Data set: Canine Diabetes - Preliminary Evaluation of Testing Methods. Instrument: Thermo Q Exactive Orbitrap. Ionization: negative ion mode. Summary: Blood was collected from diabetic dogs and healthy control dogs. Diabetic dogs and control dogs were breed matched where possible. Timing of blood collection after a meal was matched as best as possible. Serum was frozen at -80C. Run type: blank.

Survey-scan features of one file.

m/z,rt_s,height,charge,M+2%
129.020,922,2.1e4,-,-
925.509,923,4.6e4,-,-
117.061,923,3.0e4,-,-
203.094,923,2.4e4,-,-
816.530,923,3.5e4,-,-
116.796,923,2.6e4,-,-
128.929,924,3.4e4,-,-
172.871,924,2.1e4,-,-
173.058,924,2.5e4,-,-
93.020,924,2.3e4,-,-
151.051,924,2.1e4,-,-
899.578,924,2.3e4,-,-
165.019,925,2.2e4,-,-
870.550,925,2.4e4,-,-
119.924,925,3.2e4,-,-
194.057,925,2.1e4,-,-
533.182,925,2.1e4,-,-
112.999,926,8.8e4,-,-
258.845,926,2.7e4,-,-
882.616,926,2.1e4,-,-
129.056,926,2.1e4,-,-
157.062,926,2.0e4,-,-
116.962,926,1.2e5,-,-
93.009,926,7.9e4,-,-
105.033,926,2.1e4,-,-
220.147,927,1.2e5,1,-
206.967,927,3.7e4,-,-
178.842,927,2.6e4,-,-
96.033,927,2.3e4,-,-
111.039,927,2.8e4,-,-
116.895,927,1.3e5,-,-
151.026,927,2.2e4,-,-
223.074,928,3.3e4,-,-
124.015,928,2.5e4,-,-
218.068,928,2.4e4,-,-
114.010,928,2.4e4,-,-
165.906,929,2.4e4,-,-
193.073,929,5.3e4,-,-
205.073,929,4.9e4,-,-
167.057,929,3.6e4,-,-
119.049,929,3.5e4,-,-
192.089,929,3.3e4,-,-
129.031,929,3.0e4,-,-
168.041,929,2.7e4,-,-
157.062,929,2.5e4,-,-
207.089,929,2.2e4,-,-
241.084,929,2.2e4,-,-
231.100,929,2.2e4,-,-
203.057,929,2.4e4,-,-
226.084,929,2.1e4,-,-
135.031,930,9.1e4,-,-
155.046,930,4.2e4,-,-
94.041,930,3.9e4,-,-
139.051,930,2.8e4,-,-
239.105,930,2.7e4,-,-
130.936,930,2.2e4,-,-
133.060,930,2.8e4,-,-
157.062,930,2.5e4,-,-
185.058,930,2.1e4,-,-
189.042,930,2.8e4,-,-
172.870,930,2.1e4,-,-
116.962,931,1.3e5,-,-
92.928,931,3.5e4,-,-
221.849,931,2.5e4,-,-
792.531,931,2.2e4,-,-
845.564,932,3.5e4,-,-
119.061,932,2.6e4,-,-
144.044,932,3.1e4,-,-
212.979,932,3.6e4,-,-
141.067,932,3.3e4,-,-
117.061,932,2.4e4,-,-
138.970,932,2.1e4,-,-
206.967,933,3.2e4,-,-
175.026,933,2.3e4,-,-
84.020,933,3.4e4,-,-
207.089,933,2.2e4,-,-
157.062,933,2.7e4,-,-
162.042,933,2.2e4,-,-
882.614,933,2.1e4,-,-
116.964,933,1.1e5,-,-
146.047,933,6.2e4,-,-
842.547,933,3.1e4,-,-
201.078,933,3.1e4,-,-
243.100,933,2.8e4,-,-
112.040,933,2.7e4,-,-
199.063,933,2.2e4,-,-
232.084,933,2.1e4,-,-
126.067,934,4.0e4,-,-
211.074,934,3.7e4,-,-
156.031,934,3.4e4,-,-
174.042,934,3.0e4,-,-
197.058,934,2.1e4,-,-
132.032,935,2.9e4,-,-
116.035,935,2.1e4,-,-
117.060,935,3.9e4,-,-
130.878,935,2.1e4,-,-
116.795,935,4.2e4,-,-
130.936,936,2.2e4,-,-
921.567,936,2.6e4,-,-
215.857,936,2.4e4,-,-
